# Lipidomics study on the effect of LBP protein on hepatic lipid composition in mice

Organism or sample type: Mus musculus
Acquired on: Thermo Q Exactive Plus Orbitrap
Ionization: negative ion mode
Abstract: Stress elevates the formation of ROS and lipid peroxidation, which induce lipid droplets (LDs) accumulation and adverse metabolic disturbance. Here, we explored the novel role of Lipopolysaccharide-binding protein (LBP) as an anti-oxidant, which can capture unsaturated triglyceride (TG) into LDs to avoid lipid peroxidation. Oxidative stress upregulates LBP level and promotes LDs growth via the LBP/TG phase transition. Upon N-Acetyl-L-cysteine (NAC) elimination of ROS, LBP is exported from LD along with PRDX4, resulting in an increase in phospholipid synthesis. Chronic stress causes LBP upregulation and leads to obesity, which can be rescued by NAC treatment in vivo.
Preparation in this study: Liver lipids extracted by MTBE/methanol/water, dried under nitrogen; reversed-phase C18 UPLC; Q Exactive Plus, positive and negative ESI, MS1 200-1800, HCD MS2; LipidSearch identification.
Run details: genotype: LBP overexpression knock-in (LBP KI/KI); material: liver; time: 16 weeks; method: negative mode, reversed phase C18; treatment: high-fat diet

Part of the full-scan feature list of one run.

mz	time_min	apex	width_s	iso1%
514.2806	2.45	4.0e4	16	-
436.2804	2.47	1.4e5	12	-
622.3309	2.47	5.9e4	15	-
552.3634	2.49	7.8e4	11	-
386.8920	2.52	5.3e4	26	-
361.8872	2.52	3.9e4	35	-
273.1325	2.54	4.0e4	31	-
466.2909	2.56	1.4e5	11	-
468.8934	2.56	4.4e4	36	-
490.9291	2.58	7.1e4	96	-
428.9587	2.58	4.7e4	34	-
558.9160	2.58	4.6e4	26	-
762.4133	2.61	6.7e4	14	-
540.8185	2.61	4.8e4	34	-
430.8592	2.61	4.1e4	32	-
566.8340	2.63	4.9e4	19	-
550.8607	2.63	3.8e4	19	-
300.8999	2.68	5.0e4	36	-
552.8994	2.68	4.9e4	33	-
416.9252	2.70	6.0e4	39	-
410.8620	2.70	5.8e4	35	-
598.8508	2.70	5.3e4	30	-
482.8735	2.70	4.9e4	26	-
379.9194	2.70	4.8e4	29	-
498.8466	2.70	4.5e4	34	-
462.8155	2.72	4.4e4	15	-
644.8468	2.72	4.1e4	27	-
422.9420	2.74	1.1e5	51	-
232.9129	2.74	4.7e4	18	-
582.8774	2.76	8.2e4	30	-
368.8871	2.76	7.5e4	31	-
472.8311	2.76	5.3e4	30	-
330.9189	2.76	4.5e4	28	-
636.3838	2.79	9.7e4	8	33
514.3817	2.79	4.4e4	10	-
570.8430	2.79	4.1e4	30	-
497.3929	2.81	9.2e4	12	-
487.3644	2.81	4.2e4	11	-
378.8552	2.81	3.9e4	28	-
297.9837	2.83	5.9e4	5	-
327.2517	2.86	5.4e4	34	-
642.3590	2.86	4.0e4	10	-
585.3493	2.88	1.0e5	12	-
856.2798	2.88	9.5e4	12	-
680.3710	2.88	9.3e4	11	-
254.9372	2.88	8.0e4	297	-
254.9739	2.88	7.8e4	22	-
830.2780	2.88	7.0e4	11	-
756.2736	2.88	5.7e4	11	-
223.0957	2.88	4.5e4	28	-
243.0857	2.88	4.4e4	12	-
390.8898	2.88	4.3e4	12	-
652.3198	2.90	3.1e5	10	24
626.3173	2.90	2.8e5	12	29
714.2871	2.90	2.4e5	12	37
840.3075	2.90	2.3e5	11	28
688.3094	2.90	2.3e5	10	37
736.2705	2.90	1.7e5	11	-
850.2614	2.90	1.7e5	11	-
902.2771	2.90	1.7e5	12	45
782.2741	2.90	1.6e5	10	-
713.2808	2.90	1.4e5	11	-
788.2929	2.90	1.2e5	12	-
1227.6920	2.90	1.2e5	8	57
748.3585	2.90	1.2e5	12	-
270.0895	2.90	9.4e4	10	-
970.2626	2.90	9.3e4	11	-
762.2905	2.90	9.2e4	12	-
778.2743	2.90	8.3e4	12	-
772.2572	2.90	7.2e4	11	-
824.2615	2.90	6.9e4	11	-
527.3914	2.90	6.2e4	27	-
201.1476	2.90	6.0e4	11	-
297.1687	2.90	4.8e4	20	-
303.1427	2.90	4.4e4	11	-
229.1789	2.90	4.0e4	22	-
710.2884	2.92	1.7e5	11	-
666.3950	2.92	1.3e5	16	-
804.2574	2.92	8.0e4	12	-
750.3259	2.92	7.3e4	11	-
781.2691	2.92	7.0e4	10	-
650.2657	2.92	6.9e4	11	-
594.3370	2.92	6.1e4	10	-
568.1144	2.92	5.8e4	10	-
349.8727	2.92	5.6e4	15	-
207.9741	2.92	5.4e4	24	-
908.2302	2.92	5.3e4	8	-
612.3552	2.92	5.3e4	8	-
282.2499	2.92	5.2e4	23	-
245.1012	2.92	4.9e4	46	-
299.1843	2.92	4.7e4	30	-
205.0699	2.92	4.1e4	22	-
209.1163	2.92	3.9e4	22	-
612.3848	2.95	2.7e5	12	42
720.3064	2.95	2.4e5	11	26
204.9550	2.95	1.3e5	262	-
1159.7058	2.95	1.3e5	8	64
316.2551	2.95	1.1e5	29	-
493.2385	2.95	8.9e4	39	-
918.2474	2.95	7.9e4	12	-
297.2051	2.95	7.8e4	22	-
896.2581	2.95	6.7e4	8	-
704.2761	2.95	6.6e4	12	-
215.9981	2.95	6.6e4	12	-
215.9857	2.95	5.4e4	31	-
214.9522	2.95	4.6e4	20	-
696.3011	2.95	4.5e4	14	-
306.9352	2.97	2.3e5	53	-
280.9363	2.97	1.6e5	183	-
694.3040	2.97	1.4e5	16	-
908.2926	2.97	9.9e4	14	-
682.3384	2.97	9.7e4	11	49
435.8910	2.97	4.2e4	43	-
594.3745	2.99	2.8e5	12	34
327.2306	2.99	2.1e5	11	-
299.0001	2.99	5.2e4	16	-
262.1358	2.99	4.9e4	16	-
289.1273	2.99	4.8e4	38	-
513.3762	2.99	4.3e4	22	-
228.9582	3.01	1.1e5	56	-
600.3201	3.01	5.7e4	8	-
467.2398	3.01	5.3e4	16	-
293.2104	3.01	4.9e4	48	-
207.1008	3.01	4.4e4	20	-
1003.6678	3.04	1.2e5	8	-
301.5414	3.04	1.2e5	7	-
1071.6561	3.04	5.3e4	5	-
621.2341	3.04	5.1e4	12	-
888.2283	3.04	4.6e4	10	-
294.8833	3.04	4.5e4	81	-
249.1478	3.04	4.0e4	80	-
632.2541	3.06	1.3e5	11	-
592.3200	3.06	1.2e5	10	-
606.2527	3.06	8.7e4	14	-
660.3693	3.06	8.5e4	7	-
626.2362	3.06	7.6e4	11	-
622.2363	3.06	7.5e4	8	-
694.2208	3.06	7.1e4	10	-
660.3066	3.06	6.6e4	11	-
215.0647	3.06	5.1e4	54	-
390.8685	3.06	4.7e4	19	-
297.1686	3.06	4.2e4	42	-
758.2096	3.06	4.1e4	11	-
538.2643	3.08	2.0e5	12	-
564.2674	3.08	1.9e5	10	-
580.2308	3.08	1.9e5	12	43
578.2733	3.08	1.8e5	11	21
752.2548	3.08	1.6e5	14	31
648.2182	3.08	1.6e5	12	-
814.2249	3.08	1.6e5	11	-
961.6207	3.08	1.3e5	10	77
716.2048	3.08	1.3e5	11	-
983.6027	3.08	1.1e5	10	-
762.2086	3.08	9.2e4	7	-
674.2387	3.08	7.6e4	12	-
540.2620	3.08	7.4e4	8	-
565.2844	3.08	7.3e4	8	-
594.2864	3.08	7.1e4	10	-
341.2673	3.08	5.6e4	45	-
768.2265	3.08	5.5e4	14	-
778.1754	3.08	5.2e4	10	-
404.8792	3.08	3.9e4	12	-
746.2384	3.10	2.7e5	11	37
600.2561	3.10	1.9e5	12	28
625.2286	3.10	1.1e5	10	-
882.2108	3.10	7.4e4	10	-
784.1927	3.10	7.2e4	12	-
257.2102	3.10	4.9e4	18	-
700.2388	3.13	9.8e4	11	-
596.2765	3.13	7.8e4	8	-
690.2234	3.13	7.6e4	10	-
578.3430	3.13	6.2e4	16	-
662.2743	3.13	5.9e4	12	-
830.1946	3.13	5.6e4	8	-
281.1738	3.13	4.8e4	23	-
379.2659	3.13	4.5e4	71	-
213.0132	3.13	4.1e4	19	-
228.9747	3.13	3.9e4	26	-
256.2344	3.15	4.0e4	9	-
324.2521	3.15	3.9e4	26	-
506.3215	3.17	1.6e5	11	27
258.9497	3.17	4.8e4	35	-
467.2397	3.17	4.2e4	26	-
225.9581	3.20	3.9e4	24	-
627.3481	3.24	4.2e4	9	-
233.9448	3.24	3.8e4	26	-
204.9915	3.26	4.7e4	18	-
316.0341	3.26	4.2e4	52	-
515.1868	3.29	5.1e4	9	-
371.2180	3.29	3.8e4	11	-
706.8174	3.31	3.8e4	8	-
416.9251	3.33	4.8e4	27	-
489.1876	3.33	4.2e4	11	-
392.9089	3.38	4.5e4	31	-
692.4466	3.42	6.2e4	11	-
342.2449	3.42	4.1e4	15	-
225.1476	3.44	3.9e4	85	-
666.7771	3.47	4.8e4	15	-
608.8062	3.47	4.0e4	56	-
582.3746	3.49	1.0e5	12	40
560.8168	3.51	3.9e4	102	-
264.9327	3.51	3.9e4	31	-
377.0835	3.54	2.2e5	6	-
279.0370	3.54	7.3e4	10	-
335.0590	3.54	6.2e4	6	-
323.9763	3.54	5.9e4	10	-
379.0804	3.54	5.6e4	14	-
469.0181	3.54	4.9e4	37	-
321.9504	3.54	4.4e4	34	-
271.0053	3.56	4.0e4	135	-
464.3115	3.58	9.6e4	12	-
279.2311	3.58	8.3e4	11	-
484.9125	3.58	4.2e4	35	-
414.8866	3.63	7.5e4	135	-
297.9836	3.63	4.1e4	38	-
313.2728	3.65	5.0e4	11	-
686.8343	3.65	4.0e4	35	-
656.8192	3.67	4.1e4	20	-
446.8282	3.67	4.1e4	35	-
734.7630	3.67	3.9e4	22	-
466.3271	3.72	5.5e4	12	-
494.3221	3.74	6.8e4	11	38
723.4606	3.79	6.5e4	12	-
310.8555	3.79	6.1e4	92	-
450.8421	3.79	4.4e4	143	-
262.7670	3.81	4.8e4	44	-
722.4576	3.85	1.4e5	16	-
221.8406	3.88	4.0e4	29	-
239.9476	3.88	4.0e4	15	-
400.8450	3.92	8.7e4	141	-
502.8555	3.94	5.8e4	59	-
231.1220	3.94	4.3e4	62	-
215.0671	3.97	4.2e4	66	-
275.1482	3.97	4.2e4	233	-
434.8689	4.01	4.4e4	130	-
288.9344	4.04	1.6e5	203	-
541.3313	4.04	6.0e4	19	-
696.7895	4.06	4.1e4	24	-
462.8153	4.08	5.1e4	73	-
248.0545	4.08	3.9e4	31	-
540.8181	4.10	6.0e4	85	-
214.9922	4.10	4.4e4	14	-
482.8732	4.13	6.6e4	169	-
628.8043	4.13	3.9e4	79	-
243.0603	4.15	1.6e5	5	-
645.3641	4.15	6.9e4	5	-
595.2586	4.15	5.3e4	11	-
379.0797	4.15	4.5e4	12	-
669.2633	4.17	7.7e4	13	-
301.5424	4.17	5.5e4	43	-
297.1685	4.17	5.1e4	92	-
359.8692	4.17	3.8e4	12	-
601.2763	4.19	1.6e5	11	29
550.2788	4.19	1.4e5	12	-
361.8873	4.19	5.3e4	68	-
446.8431	4.19	5.2e4	107	-
530.8026	4.19	4.6e4	13	-
663.2450	4.19	4.0e4	9	-
247.8078	4.21	1.3e5	20	-
243.0855	4.21	4.6e4	15	-
214.9505	4.21	4.6e4	92	-
596.3898	4.24	1.8e5	11	35
570.8428	4.24	6.1e4	70	-
243.9450	4.24	4.4e4	109	-
664.3777	4.26	4.2e4	7	-
527.3554	4.26	3.9e4	24	-
403.2614	4.28	4.9e4	9	-
558.9162	4.35	5.7e4	81	-
718.8511	4.35	4.1e4	82	-
592.8334	4.37	1.3e5	141	-
660.8201	4.37	8.5e4	228	-
379.9192	4.37	6.5e4	51	-
582.8158	4.37	6.1e4	54	-
443.8279	4.37	5.0e4	148	-
316.0340	4.44	4.0e4	16	-
283.1531	4.44	3.9e4	15	-
692.8521	4.46	3.8e4	9	-
508.3371	4.53	7.9e4	14	-
215.0643	4.53	4.7e4	55	-
586.8163	4.55	6.7e4	134	-
491.1700	4.57	5.7e4	9	-
467.1868	4.57	4.8e4	11	-
257.2103	4.57	4.1e4	96	-
441.1877	4.60	7.7e4	11	-
524.8455	4.62	1.9e5	258	-
467.3169	4.62	6.7e4	9	-
517.1692	4.62	5.2e4	10	-
447.9060	4.64	4.0e4	93	-
316.8851	4.67	1.5e5	216	-
598.7898	4.67	5.4e4	43	-
256.2344	4.67	4.4e4	81	-
501.8562	4.69	4.0e4	28	-
320.8841	4.71	2.9e5	228	-
650.8004	4.71	5.5e4	85	-
359.8689	4.71	4.1e4	39	-
472.8307	4.73	8.3e4	145	-
394.8278	4.73	4.2e4	55	-
406.8777	4.73	3.9e4	91	-
301.5446	4.73	3.8e4	8	-
248.8980	4.75	2.1e5	279	-
638.8296	4.75	6.2e4	23	-
396.8890	4.75	5.9e4	214	-
518.8288	4.75	5.5e4	141	-
654.8030	4.75	5.4e4	76	-
427.8557	4.75	4.3e4	123	-
508.8727	4.78	2.1e5	206	-
576.8604	4.78	1.5e5	170	-
356.9194	4.78	7.8e4	113	-
424.9084	4.78	7.2e4	161	-
588.8339	4.78	6.4e4	48	-
543.1844	4.78	4.6e4	8	-
472.3330	4.78	4.2e4	97	-
467.2030	4.80	6.7e4	8	-
365.8823	4.80	5.7e4	130	-
282.2500	4.80	4.9e4	42	-
514.8309	4.80	4.4e4	61	-
440.8860	4.82	3.1e5	158	-
372.8990	4.82	2.5e5	195	-
388.8713	4.82	2.1e5	197	-
644.8472	4.82	1.0e5	93	-
566.8338	4.82	8.3e4	170	-
550.8601	4.82	7.9e4	237	-
618.8475	4.82	7.5e4	69	-
332.8577	4.82	7.1e4	330	-
492.8954	4.82	5.6e4	131	-
294.8831	4.82	4.6e4	39	-
273.1325	4.82	4.4e4	148	-
493.2022	4.82	4.3e4	9	-
411.8784	4.82	4.1e4	47	-
706.8158	4.82	3.9e4	17	-
517.1857	4.82	3.8e4	5	-
456.8585	4.84	2.6e5	180	-
498.8462	4.84	8.1e4	111	-
722.7889	4.84	4.0e4	19	-
384.8724	4.87	1.3e5	263	-
508.3526	4.91	6.0e4	13	-
303.1428	4.91	3.8e4	34	-
718.7876	4.93	5.2e4	77	-
526.8642	4.98	4.0e4	9	-
302.8970	5.02	4.0e4	28	-
608.8063	5.05	4.6e4	43	-
370.2762	5.09	6.3e4	20	-
430.8588	5.11	6.4e4	93	-
307.8537	5.14	7.2e4	8	-
260.7701	5.14	5.5e4	16	-
336.8564	5.14	5.1e4	50	-
262.7669	5.14	4.3e4	87	-
540.3274	5.16	1.2e5	8	-
225.8954	5.16	4.5e4	48	-
390.8682	5.16	4.1e4	35	-
582.8070	5.18	4.5e4	26	-
527.3555	5.20	4.9e4	26	-
214.9523	5.20	4.1e4	26	-
262.1359	5.20	4.0e4	7	-
514.8151	5.22	4.9e4	20	-
724.8061	5.22	4.3e4	21	-
444.8884	5.22	4.2e4	46	-
736.5152	5.27	2.3e5	9	47
945.4831	5.27	7.9e4	11	-
549.1638	5.29	4.0e4	43	-
748.8024	5.29	4.0e4	14	-
446.8435	5.29	3.8e4	40	-
341.3038	5.31	7.2e4	7	-
429.8741	5.31	4.5e4	61	-
299.0000	5.34	3.8e4	12	-
215.0639	5.36	5.0e4	38	-
946.4849	5.36	4.7e4	13	-
392.8933	5.38	5.4e4	78	-
530.8024	5.43	3.9e4	17	-
553.4553	5.52	9.1e4	8	-
635.3621	5.54	1.1e5	7	-
543.4265	5.54	5.7e4	7	-
406.8778	5.54	4.1e4	35	-
734.7620	5.56	4.4e4	13	-
253.9635	5.56	4.0e4	5	-
215.0237	5.70	5.2e4	35	-
325.9041	5.70	4.1e4	58	-
511.8498	5.72	4.9e4	35	-
438.8711	5.72	4.2e4	95	-
333.9358	5.72	4.1e4	65	-
330.9187	5.74	7.3e4	19	-
240.9266	5.74	5.5e4	31	-
395.9056	5.74	5.1e4	21	-
469.0181	5.74	4.8e4	62	-
301.5447	5.74	4.2e4	8	-
225.8955	5.78	5.6e4	24	-
325.8599	5.78	5.3e4	17	-
232.9297	5.78	4.4e4	28	-
802.5561	5.81	1.2e5	5	-
804.5717	5.81	9.3e4	7	-
653.4594	5.83	4.5e4	9	-
370.8838	5.85	5.4e4	82	-
262.8779	5.85	4.4e4	55	-
238.8687	5.85	4.3e4	62	-
306.0744	5.85	4.1e4	51	-
650.7998	5.87	5.5e4	40	-
933.4850	5.92	6.9e4	7	74
447.9060	5.92	4.5e4	23	-
514.8159	5.92	3.8e4	24	-
566.8995	5.94	4.5e4	15	-
